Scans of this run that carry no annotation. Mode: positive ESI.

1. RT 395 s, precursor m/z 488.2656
Intense (above 50% of base peak) at m/z 110.0716	116.0684.
Moderate (10-50%) at m/z 101.0692	117.0709	120.0808	183.1410	187.1476	211.1635	215.1414	223.1559	229.1207	241.0648	251.1524	316.1677	334.0285	428.7543	441.2335	476.2791.

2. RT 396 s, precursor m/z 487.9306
Intense (above 50% of base peak) at m/z 116.0702.
Moderate (10-50%) at m/z 187.1417	215.1440.
Faint (below 10%) at m/z 115.0801	117.0714	173.0639	229.1545	288.1534	348.8567	355.7300	412.9095	426.7745	431.2227	431.3124	452.9619	463.9841	466.0294	466.5441.

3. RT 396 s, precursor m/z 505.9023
Intense (above 50% of base peak) at m/z 116.0708	187.1458.
Moderate (10-50%) at m/z 183.1527	199.1396	215.1428	229.1578	422.7391	455.1201.
Faint (below 10%) at m/z 126.0890	136.0766	216.1508	269.1649	437.8320	457.7598	457.8967	477.1768	480.2132	499.9040.

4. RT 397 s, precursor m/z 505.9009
Intense (above 50% of base peak) at m/z 116.0701	187.1439.
Moderate (10-50%) at m/z 117.0722	188.1439	199.1480	211.1433	215.1393	449.7912	486.2641.
Faint (below 10%) at m/z 120.0806	129.0117	189.0865	246.1565	298.2282	320.6637	358.2054	420.8861	447.0056.

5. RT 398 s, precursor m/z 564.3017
Intense (above 50% of base peak) at m/z 286.1500.
Moderate (10-50%) at m/z 116.0692	120.0754	245.1336	258.1596	281.1577	287.1626	332.1970	367.7230	385.2251	491.7929	504.3036	505.9025	507.2578	507.5970	508.2806	527.5325	541.1333.

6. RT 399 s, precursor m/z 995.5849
Intense (above 50% of base peak) at m/z 698.3839	995.5965.
Moderate (10-50%) at m/z 342.1913	639.3517	639.4044	699.4058	752.4761	752.5234	797.4698	880.5168	881.5416.
Faint (below 10%) at m/z 583.3236	583.3564	700.4195	722.8818	753.4896	848.6572	852.3964.

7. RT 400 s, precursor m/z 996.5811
Intense (above 50% of base peak) at m/z 698.3867.
Moderate (10-50%) at m/z 136.0719	213.1211	296.1906	326.2155	342.1843	455.2665	456.2788	583.3259	584.3354	602.3564	639.3644	698.4956	699.3967.
Faint (below 10%) at m/z 197.1293	367.2758	554.3239	752.4642.

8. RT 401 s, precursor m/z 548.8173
Intense (above 50% of base peak) at m/z 130.0491	147.0771	260.1633	455.2755.
Moderate (10-50%) at m/z 116.0663	148.0744	169.1379	197.1329	297.1858	298.1739	342.1856	343.1761	345.7081	397.2476	456.2649	496.3499	497.3394	498.3380.

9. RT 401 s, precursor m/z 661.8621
Intense (above 50% of base peak) at m/z 245.1141.
Moderate (10-50%) at m/z 136.0731	227.0990	242.1533	246.1183	455.2502	496.3239	583.3250.
Faint (below 10%) at m/z 263.1348	341.1949	343.6986	356.1508	373.2714	463.2409	468.3215	479.4570	536.2400	584.3206.

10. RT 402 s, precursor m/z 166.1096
Intense (above 50% of base peak) at m/z 120.0804	122.0560	138.0781.
Moderate (10-50%) at m/z 97.9677	103.0553	107.0478	117.9462	118.0654	119.0704	129.0629	130.0655	131.0693	133.0126	137.0770	154.0927	157.0933	159.1001.
Faint (below 10%) at m/z 121.0310.

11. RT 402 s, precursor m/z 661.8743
Intense (above 50% of base peak) at m/z 245.1118.
Moderate (10-50%) at m/z 116.0705	211.1409	227.1057	246.1239	346.2316	361.2239	395.2691	397.2491	474.7722	504.8775	583.3348.
Faint (below 10%) at m/z 212.1120	242.1478	475.7999	480.8916	556.3403	649.6725.

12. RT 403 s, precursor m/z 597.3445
Intense (above 50% of base peak) at m/z 116.0701.
Moderate (10-50%) at m/z 101.0704	120.0789	226.1156	227.1040	242.1448	245.1204	297.1831	297.6841	342.1822	345.7087	346.2160	397.2471	455.2599	475.7792	496.3189	497.3159	583.3194.

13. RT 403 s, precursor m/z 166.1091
Intense (above 50% of base peak) at m/z 138.0796.
Moderate (10-50%) at m/z 95.0576	99.0152	103.0573	113.9629	119.0630	120.0806	122.0538	129.0618	130.0673.
Faint (below 10%) at m/z 111.0924	118.0591	131.0709	133.0127	143.0542	149.0421	157.9931	158.0963.

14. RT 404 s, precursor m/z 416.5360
Intense (above 50% of base peak) at m/z 116.0707	377.1806	382.8560	383.1910.
Moderate (10-50%) at m/z 171.1168	227.1002	335.1688	336.3047	344.8334	376.6659	377.8512	378.1884	381.6859	382.1763	382.2166	395.6851	404.1941	410.2005.

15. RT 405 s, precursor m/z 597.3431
Intense (above 50% of base peak) at m/z 116.0702.
Moderate (10-50%) at m/z 101.0714	226.1200	227.1021	242.1501	244.1292	297.1876	342.1762	345.7121	346.2141	397.2446	455.2650	475.7859	476.2933	496.3130	497.3138	583.3255.
Faint (below 10%) at m/z 117.0753.

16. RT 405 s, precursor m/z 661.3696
Intense (above 50% of base peak) at m/z 101.0709	116.0708	226.1194	227.1019.
Moderate (10-50%) at m/z 230.1248	242.1740	245.1136	342.1721	352.2035	361.2181	409.7501	455.2598	508.2726	540.3087	583.3341	592.8410	624.3856	625.3820.

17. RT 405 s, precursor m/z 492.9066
Intense (above 50% of base peak) at m/z 116.0700	230.1115.
Moderate (10-50%) at m/z 101.0674	119.0821	227.0990	231.1183	401.9925	407.2370	411.1905	431.9830	443.5409	453.8809	455.2197	456.8660	467.2159	487.2392	487.5791	492.9079.

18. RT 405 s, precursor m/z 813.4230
Intense (above 50% of base peak) at m/z 223.0760	298.1746	496.3125	548.2296	549.2503.
Moderate (10-50%) at m/z 120.0863	130.0625	227.1054	322.1441	326.1672	342.2063	355.0631	369.2504	397.2452	398.2339	496.3798	550.2380	583.3240.

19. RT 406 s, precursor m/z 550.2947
Intense (above 50% of base peak) at m/z 116.0702	132.1009	148.0613	261.1459	297.1824	297.6829	345.7140	496.3201	497.3304.
Moderate (10-50%) at m/z 130.0540	226.1155	227.0997	245.1834	342.1748	395.2754	397.2474	399.2042	468.3215.

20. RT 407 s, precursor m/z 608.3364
Intense (above 50% of base peak) at m/z 116.0701	171.1122	199.1049	298.1732	397.2480	608.3285.
Moderate (10-50%) at m/z 169.1336	171.1434	199.1426	227.1054	296.1918	298.2036	299.1838	496.3272	497.3182	550.8093	551.3004	557.8104.

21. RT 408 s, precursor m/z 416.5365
Intense (above 50% of base peak) at m/z 116.0705	377.1816	382.8578	383.1896.
Moderate (10-50%) at m/z 169.1329	171.1123	197.1272	199.1067	227.1008	335.1726	344.8380	345.1708	381.6833	382.1865	383.8573	389.7018	404.1981	410.1947.

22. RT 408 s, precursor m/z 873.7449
Intense (above 50% of base peak) at m/z 205.0958	415.2357.
Moderate (10-50%) at m/z 159.0930	183.1502	188.0665	416.2377	513.7501	718.3267	718.3784.
Faint (below 10%) at m/z 204.0822	206.0926	211.1418	274.0894	318.1976	548.2874	556.2952	570.2932	570.7929.

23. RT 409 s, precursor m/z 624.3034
Intense (above 50% of base peak) at m/z 544.7618	566.7753	567.2781	602.2951	624.3116.
Moderate (10-50%) at m/z 466.7404	502.7518	530.7624	545.2651	552.7711	553.7675	554.2751	567.7754	575.7794	576.2898	602.7952	602.8578	603.2979.

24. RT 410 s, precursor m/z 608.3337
Intense (above 50% of base peak) at m/z 116.0711	199.1069	298.1747	397.2481	608.3366.
Moderate (10-50%) at m/z 101.0733	169.1325	171.1136	227.1016	242.1523	244.1291	296.1943	496.3173	550.8071	551.3120	557.8137	558.3134	587.3080.

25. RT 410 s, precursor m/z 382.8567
Intense (above 50% of base peak) at m/z 116.0723	120.0788	169.1302	184.1361	227.1025	296.1949	333.1554	335.1775	335.8380	344.8387	377.1786.
Moderate (10-50%) at m/z 115.0940	121.0872	132.1016	197.1311	199.1390	209.0948	342.1777.

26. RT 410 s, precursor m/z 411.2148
Intense (above 50% of base peak) at m/z 377.8753.
Moderate (10-50%) at m/z 116.0688	181.0949	288.8883	325.1641	345.1821	345.8563	347.2391	348.9820	372.8513	373.9073	378.2048	378.8608	379.1958	390.8486	397.2376	397.2614	400.1758.

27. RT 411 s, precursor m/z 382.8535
Intense (above 50% of base peak) at m/z 116.0714	169.1355	335.1663	344.8391.
Moderate (10-50%) at m/z 130.0471	132.1115	181.0951	184.1375	197.1427	199.1438	227.1057	296.1921	333.1587	335.8352	336.1714	363.1774	376.8537	377.1910.

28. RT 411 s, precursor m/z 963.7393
Intense (above 50% of base peak) at m/z 188.0701	205.0969	415.2313.
Moderate (10-50%) at m/z 117.0551	211.1486	217.0807	234.1194	288.1148	289.1226	416.2461	601.2677	619.2661	640.6237	825.0401	853.4595	867.7290	886.1405	963.7522.

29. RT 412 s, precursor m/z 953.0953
Intense (above 50% of base peak) at m/z 221.0909	415.2361.
Moderate (10-50%) at m/z 120.0792	188.0762	205.0962	211.1566	263.1336	288.1277	318.1779	416.2395	431.2333	472.1964	619.2971	715.0374	731.0571	857.3826	857.7688	881.0566.

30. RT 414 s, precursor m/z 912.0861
Intense (above 50% of base peak) at m/z 205.0960	415.2403.
Moderate (10-50%) at m/z 159.0889	183.1518	188.0685	204.0875	206.1033	211.1422	274.0916	292.0971	318.1827	341.1901	415.2965	416.2336	523.7710	627.8073	833.4114.
Faint (below 10%) at m/z 834.3824.

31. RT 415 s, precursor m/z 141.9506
Intense (above 50% of base peak) at m/z 97.9691.
Moderate (10-50%) at m/z 96.9736	99.9340	100.9930	101.9600	103.9532	113.9620	116.9701	118.9406	121.9708	128.9380	131.9605.
Faint (below 10%) at m/z 98.9859	100.9298	118.9688	120.0238	135.9841	136.9541.

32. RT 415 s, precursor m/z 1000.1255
Intense (above 50% of base peak) at m/z 415.2354.
Moderate (10-50%) at m/z 159.0884	205.0962	212.0991	416.2419	640.3558.
Faint (below 10%) at m/z 104.0519	116.0646	188.0732	211.1446	318.1799	423.1792	451.1721	546.2780	546.3208	755.8317	809.6747	821.2939.

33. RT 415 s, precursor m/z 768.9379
Intense (above 50% of base peak) at m/z 116.0697	227.1012	444.2506	583.3163	584.3287	698.3862.
Moderate (10-50%) at m/z 101.0737	120.0797	226.1200	228.1071	242.1478	244.1315	342.1791	473.2831	548.3020	555.3387	698.4502	699.3787.

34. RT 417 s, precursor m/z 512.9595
Intense (above 50% of base peak) at m/z 116.0699.
Moderate (10-50%) at m/z 101.0674	120.0823	225.1416	227.0955	229.1641	245.1250	296.2039	319.8544	342.1948	343.1925	393.1190	420.2571	426.2299	444.2939	468.2699	472.3553	473.3770.

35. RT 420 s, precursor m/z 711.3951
Intense (above 50% of base peak) at m/z 227.1018	344.1779	397.2489.
Moderate (10-50%) at m/z 101.0726	169.1341	199.1097	217.1320	229.1222	245.1256	247.1249	298.1761	345.1885	454.2236	455.2569	472.3126	496.3271	555.3536	583.3330.

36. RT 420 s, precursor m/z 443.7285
Intense (above 50% of base peak) at m/z 213.0849	230.1095	341.0198	355.1570	359.0359	360.0295	429.0889	429.1231	436.2136	437.2156.
Moderate (10-50%) at m/z 244.1413	297.2370	337.1584	359.9008	369.3224	405.2577	409.2132	430.0728.

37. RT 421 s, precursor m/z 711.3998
Intense (above 50% of base peak) at m/z 344.1829.
Moderate (10-50%) at m/z 227.1035	345.1867	496.3242	583.3237.
Faint (below 10%) at m/z 101.0693	102.0536	116.0713	211.1409	228.1068	229.1256	326.1716	345.7107	397.2439	476.2768	497.3193	584.3276	674.3514.

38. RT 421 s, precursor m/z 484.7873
Intense (above 50% of base peak) at m/z 297.1871.
Moderate (10-50%) at m/z 132.1032	199.1062	279.1989	296.1897	296.2190	297.6849	298.2103	342.1847	345.7167	346.2196	369.2517	397.2469	473.2764	473.3125.
Faint (below 10%) at m/z 133.0994	245.1265	392.1460.

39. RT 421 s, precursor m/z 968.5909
Intense (above 50% of base peak) at m/z 473.2757.
Moderate (10-50%) at m/z 397.2484	474.2818	496.3141.
Faint (below 10%) at m/z 197.1366	296.1920	298.1809	369.2512	376.2277	395.2754	398.2357	398.2859	475.2862	478.2937	497.3097	497.3441	572.3683	593.3745.

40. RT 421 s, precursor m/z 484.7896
Intense (above 50% of base peak) at m/z 132.1004	297.1893	297.6835.
Moderate (10-50%) at m/z 171.1172	268.1969	279.1658	280.1707	283.1944	296.2005	298.1814	342.1806	376.2201	384.3282	395.2669	397.2533	397.2970	473.2821	482.7452.

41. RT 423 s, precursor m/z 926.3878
Intense (above 50% of base peak) at m/z 188.0721	205.0964	415.2259.
Moderate (10-50%) at m/z 120.0833	136.0736	157.0960	159.0907	479.2228	515.2002	523.7522	524.2559	550.7331	551.2343	551.7393	643.2557	646.6565	716.8207	781.3955.

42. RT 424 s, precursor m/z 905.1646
Intense (above 50% of base peak) at m/z 188.0718	205.0949	415.2384.
Moderate (10-50%) at m/z 120.0820	159.0902	183.1480	184.1037	206.1015	212.0999	416.2372	416.2847	430.7206	523.7627	534.2453	606.8270	681.3289	857.7477	858.3860.

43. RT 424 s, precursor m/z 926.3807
Intense (above 50% of base peak) at m/z 205.0977.
Moderate (10-50%) at m/z 136.0724	183.1460	185.0916	188.0654	213.1223	369.2024	415.2389	416.2302	550.7975	551.2157	616.3561	629.8192	652.6382	809.5688	835.9020	838.9984	844.4310.

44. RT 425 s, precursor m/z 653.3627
Intense (above 50% of base peak) at m/z 360.1913.
Moderate (10-50%) at m/z 263.1386	296.2005	361.1938	566.3286.
Faint (below 10%) at m/z 120.0799	159.0918	183.1523	197.1284	212.0999	294.0743	297.2065	363.2129	542.9561	568.6212	593.3417	602.3405	602.8533.

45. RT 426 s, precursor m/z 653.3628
Intense (above 50% of base peak) at m/z 360.1909.
Moderate (10-50%) at m/z 213.1161	230.1190	245.1338	263.1502	296.1945	361.1971	486.2776	487.7934	566.3183	603.3469.
Faint (below 10%) at m/z 264.1380	336.8190	494.3060	497.2685	598.8860	623.2723	629.5466.

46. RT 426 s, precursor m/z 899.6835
Intense (above 50% of base peak) at m/z 205.0971	415.2342.
Moderate (10-50%) at m/z 104.0525	120.0813	159.0928	183.1458	188.0698	206.1041	211.1445	212.1060	416.2285	523.7547	534.2206	680.3326.
Faint (below 10%) at m/z 516.2089	524.2612	680.8218	849.4114.

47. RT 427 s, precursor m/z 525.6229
Intense (above 50% of base peak) at m/z 116.0724.
Moderate (10-50%) at m/z 115.9593	156.9963	187.1477	197.1261	213.1556	395.2648	441.9469	444.8866	459.9466	461.2797	466.8889	470.4094	482.9546	495.9620	503.0929.
Faint (below 10%) at m/z 326.2289	478.9648.

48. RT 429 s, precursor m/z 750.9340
Intense (above 50% of base peak) at m/z 360.1917.
Moderate (10-50%) at m/z 101.0676	116.0686	169.1329	183.1498	211.1459	226.1168	227.1059	263.1425	361.1974	450.7787	455.2639	583.3238.
Faint (below 10%) at m/z 120.0836	197.1316	342.1784	402.7603	698.4166.

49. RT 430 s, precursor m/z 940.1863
Intense (above 50% of base peak) at m/z 188.0702	205.0960	415.2395.
Moderate (10-50%) at m/z 120.0803	159.0918	183.1502	189.0771	211.1469	235.1411	263.1361	318.1836	360.1888	361.1943	416.2293	422.2478	546.2531	647.2964	679.3275.

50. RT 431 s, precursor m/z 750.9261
Intense (above 50% of base peak) at m/z 116.0693	360.1909.
Moderate (10-50%) at m/z 101.0725	104.0514	207.0825	212.1074	227.1052	242.1496	244.1355	263.1465	263.1702	296.2046	361.1971	362.1960	532.2395	583.3301	584.3333	698.3792.

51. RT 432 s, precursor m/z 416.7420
Intense (above 50% of base peak) at m/z 127.0875	388.2315	388.7330.
Moderate (10-50%) at m/z 110.0713	115.9587	120.0809	128.0640	183.1521	227.9092	229.0669	293.0951	355.7759	359.8462	375.1639	393.7320	394.2568	410.3099	414.2641.

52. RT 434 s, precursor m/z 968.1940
Intense (above 50% of base peak) at m/z 116.0697	584.3223.
Moderate (10-50%) at m/z 101.0694	226.1161	227.1078	242.1531	244.1322	357.2201	415.2295	455.2635	472.2866	583.3304	584.3652	586.8035	586.8585	587.3262	587.8047	815.8105.

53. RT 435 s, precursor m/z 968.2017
Intense (above 50% of base peak) at m/z 116.0721.
Moderate (10-50%) at m/z 101.0718	226.1220	227.1055	242.1497	243.1469	244.1285	342.1909	357.2236	455.2784	472.2932	583.3280	584.3298	586.7968	587.3056	588.3068	639.4487	698.3795.

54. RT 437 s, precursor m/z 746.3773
Intense (above 50% of base peak) at m/z 116.0706	226.1163	227.1017	340.1592	453.2547	708.0205	746.3787.
Moderate (10-50%) at m/z 101.0748	340.1838	356.2002	393.1808	394.2319	453.2996	583.3945	584.3414	703.6488	713.7020	739.9551.

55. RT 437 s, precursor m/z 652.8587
Intense (above 50% of base peak) at m/z 116.0716	409.2141	583.3212.
Moderate (10-50%) at m/z 120.0775	169.1301	227.0981	310.1441	342.1807	381.2182	382.2082	455.2634	456.2769	480.2941	508.2782	509.2823	584.4162	607.3535	608.3461.

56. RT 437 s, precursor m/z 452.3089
Intense (above 50% of base peak) at m/z 110.0720	156.0768	406.3026	406.3584.
Moderate (10-50%) at m/z 115.9621	120.0816	157.0789	189.0277	197.1257	221.0456	303.8409	308.2767	322.3854	387.8590	407.3038	430.7152	438.7122	445.2789.

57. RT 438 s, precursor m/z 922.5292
Intense (above 50% of base peak) at m/z 244.1279	583.3214	583.3561.
Moderate (10-50%) at m/z 101.0696	226.1177	242.1487	314.1775	342.1883	357.2033	455.2609	472.2852	555.3424	584.3199	584.3571	621.8957	698.3853	698.4587	699.3802.

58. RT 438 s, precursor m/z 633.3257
Intense (above 50% of base peak) at m/z 183.1476	211.1440	595.3093	595.9672.
Moderate (10-50%) at m/z 116.0688	212.1471	244.1311	529.7448	556.2787	556.9437	557.3243	557.9758	562.9731	594.6620	594.9883	595.6604	630.8253	633.3326.

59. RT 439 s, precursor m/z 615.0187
Intense (above 50% of base peak) at m/z 116.0707.
Moderate (10-50%) at m/z 101.0713	211.1405	226.1206	227.0996	242.1484	314.1856	342.1846	376.2212	415.7397	424.7398	425.2619	455.2607	456.2676	475.2886	523.8058	583.3266	584.3100.

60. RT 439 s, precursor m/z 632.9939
Intense (above 50% of base peak) at m/z 183.1536	211.1425	595.6470.
Moderate (10-50%) at m/z 116.0714	126.0517	212.1528	226.1186	548.8358	556.9689	562.9838	570.6557	593.6666	594.6395	595.2937	595.3329	595.9655	596.3032	633.0020.

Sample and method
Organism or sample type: Penicillium solitum
Acquired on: compact
Preparation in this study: Cultures grown on Cheese Curd Agar, extracted with acetonitrile, analysed by LC-MS/MS on a Bruker compact instrument.
Genotype: laeA knockout
Method: LC-MS/MS, Bruker compact
Medium: Cheese Curd Agar
Extract: acetonitrile
Title: 20200304 WT laeA P.solitum extracts
